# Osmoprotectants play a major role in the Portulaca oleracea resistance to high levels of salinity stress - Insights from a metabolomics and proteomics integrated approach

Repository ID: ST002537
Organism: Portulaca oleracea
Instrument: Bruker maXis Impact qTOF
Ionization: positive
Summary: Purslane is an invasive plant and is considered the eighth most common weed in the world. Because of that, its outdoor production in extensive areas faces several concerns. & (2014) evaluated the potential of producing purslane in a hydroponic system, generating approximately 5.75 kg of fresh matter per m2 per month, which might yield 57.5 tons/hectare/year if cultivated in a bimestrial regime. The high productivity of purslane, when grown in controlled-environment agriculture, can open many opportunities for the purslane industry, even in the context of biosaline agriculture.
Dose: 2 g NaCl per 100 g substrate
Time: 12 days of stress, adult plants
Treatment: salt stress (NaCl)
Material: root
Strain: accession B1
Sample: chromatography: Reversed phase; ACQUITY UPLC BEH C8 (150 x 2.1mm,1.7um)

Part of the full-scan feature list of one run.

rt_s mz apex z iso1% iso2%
994 778.2 9.4e2 - - -
994 388.3 8.2e2 - - -
995 731.6 1.3e3 - - -
995 797.6 1.1e3 - - -
995 430.9 9.4e2 - - -
996 843.7 1.9e3 1 64 -
996 831.7 1.0e3 - - -
997 369.3 9.6e2 - - -
997 297.2 8.6e2 - - -
997 700.8 8.5e2 - - -
997 955.2 1.0e3 - - -
997 816.9 9.4e2 - - -
997 627.5 9.2e2 - - -
998 860.8 1.1e3 - - -
998 897.1 1.0e3 - - -
998 722.5 9.2e2 - - -
999 926.2 8.8e2 - - -
999 925.7 8.2e2 - - -
999 780.6 8.1e2 - - -
1000 886.8 1.0e3 1 84 -
1000 433.3 8.3e2 - - -
1000 1013.2 8.0e2 - - -
1000 787.7 2.0e3 - - -
1000 344.2 1.1e3 - - -
1000 817.6 8.2e2 - - -
1001 285.0 1.5e3 - - -
1001 821.7 9.1e2 - - -
1001 307.2 2.3e3 - - -
1001 468.4 9.0e2 - - -
1002 783.8 1.9e3 - - -
1002 491.8 8.8e2 - - -
1002 693.5 8.4e2 - - -
1002 623.0 8.0e2 - - -
1002 854.7 2.2e3 1 47 -
1002 327.2 1.1e3 - - -
1002 809.6 9.9e2 - - -
1002 797.8 9.9e2 - - -
1002 855.7 9.8e2 - - -
1002 356.9 8.7e2 - - -
1002 805.7 8.4e2 - - -
1002 839.1 8.1e2 - - -
1003 788.7 1.5e3 - - -
1003 894.7 9.2e2 - - -
1004 294.9 2.2e3 - - -
1004 804.7 1.6e3 - - -
1004 851.8 1.2e3 - - -
1004 836.6 8.2e2 - - -
1004 810.7 1.4e3 - - -
1004 983.7 8.5e2 - - -
1004 896.6 8.1e2 - - -
1005 654.3 9.0e2 - - -
1005 378.9 1.0e3 - - -
1005 784.8 8.5e2 - - -
1006 752.0 9.2e2 - - -
1006 339.3 1.4e3 - - -
1007 471.8 2.4e3 - - -
1007 489.8 1.5e3 - - -
1007 531.9 1.4e3 - - -
1007 285.0 1.3e3 - - -
1007 327.2 1.1e3 - - -
1007 681.5 9.4e2 - - -
1008 700.8 8.6e2 - - -
1008 855.7 1.4e3 - - -
1008 383.3 9.0e2 - - -
1008 946.8 9.0e2 - - -
1009 836.7 1.0e3 - - -
1010 896.7 2.1e3 - - -
1010 780.6 9.4e2 - - -
1010 522.6 8.4e2 - - -
1010 307.2 1.9e3 - - -
1010 327.2 1.2e3 - - -
1010 836.3 8.6e2 - - -
1011 362.9 1.2e3 - - -
1011 505.9 1.0e3 - - -
1011 301.1 8.3e2 - - -
1011 441.3 8.1e2 - - -
1011 984.2 9.0e2 - - -
1012 720.2 9.5e2 - - -
1012 924.8 9.4e2 - - -
1013 362.9 1.2e3 - - -
1013 898.8 9.3e2 - - -
1013 777.9 8.4e2 - - -
1014 811.8 1.6e3 - - -
1014 876.8 1.6e3 - - -
1014 470.3 1.0e3 - - -
1014 879.7 2.0e3 1 66 -
1014 293.2 1.5e3 - - -
1014 809.6 8.2e2 - - -
1015 307.2 2.2e3 - - -
1015 925.7 8.3e2 - - -
1015 297.2 8.2e2 - - -
1016 831.7 1.3e3 1 57 -
1016 383.3 9.8e2 - - -
1016 468.4 8.1e2 - - -
1017 739.5 9.1e2 - - -
1017 300.9 1.4e3 - - -
1017 327.2 1.3e3 - - -
1017 881.7 8.5e2 - - -
1017 913.9 8.4e2 - - -
1018 897.7 1.0e3 - - -
1018 923.0 1.0e3 - - -
1018 491.8 8.5e2 - - -
1019 430.9 1.2e3 - - -
1019 858.7 8.4e2 - - -
1020 898.8 8.1e2 - - -
1020 301.1 1.0e3 - - -
1021 810.7 2.1e3 - - -
1021 307.2 1.6e3 - - -
1021 778.2 9.0e2 - - -
1021 505.9 9.0e2 - - -
1021 345.1 1.6e3 - - -
1021 912.8 1.3e3 - - -
1021 327.2 1.1e3 - - -
1021 458.2 8.6e2 - - -
1022 836.8 2.1e3 - - -
1022 824.8 1.0e3 - - -
1022 482.4 1.0e3 - - -
1023 513.8 9.7e2 - - -
1023 379.0 9.6e2 - - -
1023 838.6 8.6e2 - - -
1023 664.5 8.1e2 - - -
1023 293.2 1.2e3 - - -
1024 307.2 2.0e3 - - -
1024 587.4 9.9e2 - - -
1024 898.8 9.2e2 - - -
1024 836.8 1.8e3 - - -
1024 362.9 1.5e3 - - -
1024 327.2 1.3e3 - - -
1024 720.2 9.8e2 - - -
1024 700.8 9.4e2 - - -
1024 897.1 8.5e2 - - -
1025 897.7 8.6e2 - - -
1025 290.2 8.5e2 - - -
1025 758.9 8.4e2 - - -
1026 923.7 1.1e3 - - -
1026 954.7 9.9e2 - - -
1026 832.7 9.7e2 - - -
1027 739.9 8.4e2 - - -
1027 1071.3 8.4e2 - - -
1027 906.8 1.3e3 - - -
1027 379.0 9.5e2 - - -
1028 883.7 8.0e2 - - -
1028 809.6 1.1e3 - - -
1029 327.1 1.0e3 - - -
1029 301.1 1.0e3 - - -
1029 857.7 1.3e3 - - -
1030 294.9 2.0e3 - - -
1030 810.7 1.5e3 - - -
1030 739.5 1.1e3 - - -
1031 896.7 1.5e3 - - -
1031 293.2 1.3e3 - - -
1031 905.8 2.2e3 - - -
1031 752.0 9.1e2 - - -
1031 433.3 8.5e2 - - -
1032 923.7 1.2e3 - - -
1032 285.0 1.3e3 - - -
1033 902.8 1.6e3 - - -
1034 837.8 1.2e3 1 70 -
1034 700.5 8.2e2 - - -
1035 681.5 9.9e2 - - -
1036 836.8 1.7e3 - - -
1036 362.9 1.7e3 - - -
1037 301.1 1.0e3 - - -
1037 1222.0 1.4e3 - - -
1037 926.8 8.3e2 - - -
1038 780.6 9.6e2 - - -
1038 824.8 1.3e3 - - -
1039 307.0 2.0e3 - - -
1039 839.1 8.9e2 - - -
1039 883.7 1.2e3 - - -
1039 810.7 1.1e3 - - -
1039 849.8 9.7e2 - - -
1039 908.9 8.7e2 - - -
1040 984.2 8.5e2 - - -
1040 293.2 9.2e2 - - -
1041 295.0 2.0e3 - - -
1041 362.9 1.3e3 - - -
1041 1013.2 1.0e3 - - -
1041 875.0 8.7e2 - - -
1041 458.2 8.1e2 - - -
1041 862.8 2.3e3 - - -
1041 424.9 9.2e2 - - -
1042 836.7 9.3e2 - - -
1042 751.5 8.5e2 - - -
1042 345.1 1.4e3 - - -
1042 297.2 9.0e2 - - -
1042 368.4 8.7e2 - - -
1043 863.8 1.4e3 - - -
1043 867.7 9.4e2 - - -
1043 778.2 8.7e2 - - -
1043 307.2 2.1e3 - - -
1043 327.2 1.2e3 - - -
1043 719.9 8.5e2 - - -
1044 836.8 1.3e3 - - -
1044 681.5 1.2e3 - - -
1044 926.2 9.8e2 - - -
1044 884.7 9.3e2 - - -
1044 824.8 1.6e3 - - -
1044 587.4 1.1e3 - - -
1044 491.8 8.1e2 - - -
